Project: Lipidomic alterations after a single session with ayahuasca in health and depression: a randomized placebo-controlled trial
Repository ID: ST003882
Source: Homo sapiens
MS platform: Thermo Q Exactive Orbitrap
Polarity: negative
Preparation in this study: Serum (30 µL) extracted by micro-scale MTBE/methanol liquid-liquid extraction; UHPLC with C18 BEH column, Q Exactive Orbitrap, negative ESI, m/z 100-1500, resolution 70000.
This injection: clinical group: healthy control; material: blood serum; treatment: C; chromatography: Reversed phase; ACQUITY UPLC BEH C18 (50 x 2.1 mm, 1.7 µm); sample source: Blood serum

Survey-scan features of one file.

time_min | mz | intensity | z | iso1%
3.45 | 316.912 | 7.9e4 | - | -
3.45 | 401.999 | 7.7e4 | - | -
3.46 | 216.994 | 3.8e5 | 1 | 18
3.46 | 216.989 | 2.0e5 | - | -
3.46 | 358.951 | 1.0e5 | - | -
3.46 | 159.015 | 1.0e5 | - | -
3.46 | 274.880 | 7.2e4 | - | -
3.47 | 255.949 | 4.4e5 | - | -
3.47 | 361.011 | 3.4e5 | - | -
3.47 | 379.004 | 3.1e5 | - | -
3.47 | 204.026 | 2.3e5 | - | -
3.47 | 194.956 | 2.2e5 | - | -
3.47 | 330.947 | 1.6e5 | - | -
3.47 | 201.016 | 1.6e5 | - | -
3.47 | 392.892 | 1.3e5 | - | -
3.47 | 136.936 | 8.9e4 | - | -
3.47 | 315.916 | 8.6e4 | - | -
3.47 | 184.010 | 7.7e4 | - | -
3.47 | 111.020 | 7.5e4 | - | -
3.47 | 279.039 | 7.2e4 | - | -
3.47 | 450.881 | 6.9e4 | - | -
3.47 | 218.042 | 6.9e4 | - | -
3.48 | 256.946 | 4.6e5 | - | -
3.48 | 346.879 | 4.5e5 | - | -
3.48 | 287.911 | 3.6e5 | - | -
3.48 | 344.999 | 2.3e5 | - | -
3.48 | 532.981 | 2.0e5 | - | -
3.48 | 157.035 | 1.7e5 | - | -
3.48 | 344.038 | 1.6e5 | - | -
3.48 | 336.952 | 1.6e5 | - | -
3.48 | 271.926 | 9.5e4 | - | -
3.48 | 243.160 | 9.4e4 | - | -
3.48 | 425.040 | 8.1e4 | - | -
3.48 | 172.106 | 7.1e4 | - | -
3.48 | 501.026 | 7.0e4 | - | -
3.48 | 510.918 | 6.9e4 | - | -
3.50 | 469.885 | 3.1e5 | - | -
3.50 | 360.977 | 2.9e5 | - | -
3.50 | 428.915 | 1.5e5 | - | -
3.50 | 442.979 | 1.4e5 | - | -
3.50 | 301.011 | 1.2e5 | - | -
3.50 | 146.960 | 1.1e5 | - | -
3.50 | 290.906 | 1.1e5 | - | -
3.50 | 258.916 | 7.7e4 | - | -
3.50 | 309.032 | 7.4e4 | - | -
3.50 | 271.228 | 7.2e4 | - | -
3.50 | 188.972 | 7.2e4 | - | -
3.50 | 194.940 | 6.9e4 | - | -
3.51 | 599.007 | 9.6e4 | - | -
3.51 | 272.923 | 7.0e4 | - | -
3.52 | 203.991 | 1.8e5 | - | -
3.52 | 478.984 | 1.0e5 | - | -
3.52 | 274.962 | 8.9e4 | - | -
3.52 | 368.903 | 7.4e4 | - | -
3.52 | 201.102 | 6.9e4 | - | -
3.53 | 471.883 | 8.5e4 | - | -
3.53 | 361.260 | 8.5e4 | - | -
3.53 | 343.176 | 7.1e4 | - | -
3.54 | 268.901 | 2.9e5 | - | -
3.54 | 217.108 | 8.7e4 | - | -
3.56 | 412.950 | 1.1e5 | - | -
3.56 | 357.192 | 7.7e4 | - | -
3.57 | 373.898 | 3.2e5 | - | -
3.57 | 201.016 | 1.2e5 | - | -
3.57 | 347.878 | 1.1e5 | - | -
3.57 | 146.960 | 1.1e5 | - | -
3.57 | 414.873 | 8.5e4 | - | -
3.58 | 285.207 | 7.8e4 | - | -
3.59 | 366.886 | 3.1e5 | - | -
3.59 | 209.934 | 2.4e5 | - | -
3.59 | 390.914 | 2.3e5 | - | -
3.59 | 293.945 | 9.5e4 | - | -
3.59 | 142.012 | 9.4e4 | - | -
3.59 | 472.917 | 9.0e4 | - | -
3.62 | 451.875 | 1.4e5 | - | -
3.62 | 426.853 | 8.0e4 | - | -
3.62 | 431.229 | 7.5e4 | - | -
3.62 | 303.145 | 7.1e4 | - | -
3.63 | 444.864 | 1.0e5 | - | -
3.64 | 376.891 | 8.4e4 | - | -
3.65 | 353.929 | 9.0e4 | - | -
3.67 | 211.931 | 1.0e5 | - | -
3.67 | 318.037 | 9.7e4 | - | -
3.67 | 212.928 | 7.6e4 | - | -
3.68 | 140.972 | 1.2e5 | - | -
3.68 | 303.182 | 7.1e4 | - | -
3.69 | 217.087 | 1.4e5 | - | -
3.69 | 146.960 | 1.3e5 | - | -
3.69 | 240.945 | 7.1e4 | - | -
3.69 | 477.986 | 7.1e4 | - | -
3.70 | 188.035 | 1.5e5 | - | -
3.70 | 256.919 | 1.4e5 | - | -
3.70 | 534.821 | 7.4e4 | - | -
3.71 | 270.899 | 1.5e5 | - | -
3.73 | 173.104 | 1.6e5 | - | -
3.73 | 236.953 | 1.3e5 | - | -
3.73 | 301.002 | 6.9e4 | - | -
3.75 | 572.805 | 9.8e4 | - | -
3.75 | 213.114 | 8.2e4 | - | -
3.75 | 472.917 | 7.6e4 | - | -
3.76 | 474.854 | 1.2e5 | - | -
3.76 | 217.108 | 7.1e4 | - | -
3.78 | 543.298 | 2.3e5 | 1 | 30
3.78 | 141.061 | 1.1e5 | - | -
3.78 | 367.886 | 7.0e4 | - | -
3.79 | 217.089 | 1.4e5 | - | -
3.79 | 217.021 | 7.5e4 | - | -
3.80 | 118.041 | 9.2e4 | - | -
3.81 | 125.900 | 1.2e5 | - | -
3.84 | 519.280 | 7.3e4 | - | -
3.85 | 490.873 | 1.0e5 | - | -
3.85 | 243.160 | 6.9e4 | - | -
3.86 | 336.894 | 1.3e5 | - | -
3.87 | 216.916 | 1.2e5 | - | -
3.87 | 406.936 | 9.4e4 | - | -
3.89 | 140.973 | 1.1e5 | - | -
3.89 | 171.066 | 9.6e4 | - | -
3.90 | 188.898 | 2.2e5 | - | -
3.90 | 156.951 | 9.3e4 | - | -
3.91 | 413.222 | 3.4e5 | 1 | 29
3.91 | 285.207 | 6.9e4 | - | -
3.92 | 146.961 | 1.1e5 | - | -
3.93 | 141.011 | 2.6e5 | - | -
3.93 | 495.225 | 1.1e5 | - | -
3.93 | 356.977 | 1.0e5 | - | -
3.93 | 129.019 | 8.4e4 | - | -
3.93 | 225.149 | 7.6e4 | - | -
3.93 | 323.220 | 7.6e4 | - | -
3.93 | 294.942 | 7.2e4 | - | -
3.93 | 169.017 | 7.0e4 | - | -
3.95 | 429.198 | 1.1e5 | - | -
3.95 | 419.240 | 1.1e5 | - | -
3.95 | 397.245 | 1.1e5 | - | -
3.96 | 216.919 | 1.4e5 | - | -
3.96 | 140.972 | 1.1e5 | - | -
3.96 | 183.005 | 7.5e4 | - | -
3.96 | 188.972 | 7.2e4 | - | -
3.97 | 255.124 | 1.0e5 | - | -
3.98 | 534.821 | 7.4e4 | - | -
4.00 | 315.927 | 4.0e5 | - | -
4.00 | 332.884 | 1.1e5 | - | -
4.00 | 396.146 | 7.6e4 | - | -
4.00 | 240.945 | 7.1e4 | - | -
4.01 | 348.876 | 2.2e5 | - | -
4.01 | 141.063 | 1.0e5 | - | -
4.02 | 412.874 | 1.2e5 | - | -
4.02 | 396.876 | 8.0e4 | - | -
4.03 | 385.970 | 1.5e5 | - | -
4.04 | 125.900 | 1.3e5 | - | -
4.04 | 249.150 | 7.3e4 | - | -
4.04 | 406.288 | 7.1e4 | - | -
4.04 | 305.160 | 7.0e4 | - | -
4.06 | 172.106 | 8.1e4 | - | -
4.07 | 343.176 | 7.2e4 | - | -
4.08 | 194.940 | 8.7e4 | - | -
4.08 | 131.061 | 7.9e4 | - | -
4.09 | 113.024 | 7.4e4 | - | -
4.09 | 301.166 | 7.2e4 | - | -
4.11 | 357.192 | 8.3e4 | - | -
4.11 | 494.828 | 7.7e4 | - | -
4.11 | 314.873 | 7.3e4 | - | -
4.12 | 146.960 | 1.3e5 | - | -
4.12 | 163.040 | 1.1e5 | - | -
4.12 | 318.037 | 9.1e4 | - | -
4.13 | 190.895 | 1.8e5 | - | -
4.14 | 217.090 | 9.0e4 | - | -
4.15 | 512.838 | 1.0e5 | - | -
4.15 | 157.994 | 7.4e4 | - | -
4.17 | 255.124 | 8.0e4 | - | -
4.17 | 358.951 | 7.4e4 | - | -
4.18 | 548.258 | 7.2e4 | - | -
4.18 | 225.150 | 7.0e4 | - | -
4.19 | 229.144 | 8.3e4 | - | -
4.20 | 165.041 | 8.3e4 | - | -
4.20 | 259.119 | 8.3e4 | - | -
4.20 | 254.907 | 7.8e4 | - | -
4.20 | 300.263 | 7.6e4 | - | -
4.20 | 116.080 | 7.1e4 | - | -
4.23 | 217.017 | 1.2e5 | - | -
4.23 | 173.045 | 7.9e4 | - | -
4.25 | 116.929 | 6.9e4 | - | -
4.27 | 147.014 | 6.9e4 | - | -
4.27 | 136.863 | 6.9e4 | - | -
4.28 | 217.021 | 7.7e4 | - | -
4.28 | 376.891 | 7.6e4 | - | -
4.28 | 141.026 | 7.2e4 | - | -
4.30 | 241.181 | 9.0e4 | - | -
4.30 | 165.019 | 7.2e4 | - | -
4.31 | 141.063 | 1.0e5 | - | -
4.31 | 345.155 | 7.8e4 | - | -
4.33 | 213.113 | 7.8e4 | - | -
4.33 | 240.945 | 7.0e4 | - | -
4.34 | 145.098 | 1.1e5 | - | -
4.35 | 410.162 | 9.9e4 | - | -
4.35 | 381.032 | 8.0e4 | - | -
4.35 | 216.915 | 7.0e4 | - | -
4.36 | 452.072 | 7.1e4 | - | -
4.38 | 278.001 | 2.8e5 | - | -
4.38 | 331.264 | 2.7e5 | 1 | 30
4.38 | 307.993 | 2.7e5 | - | -
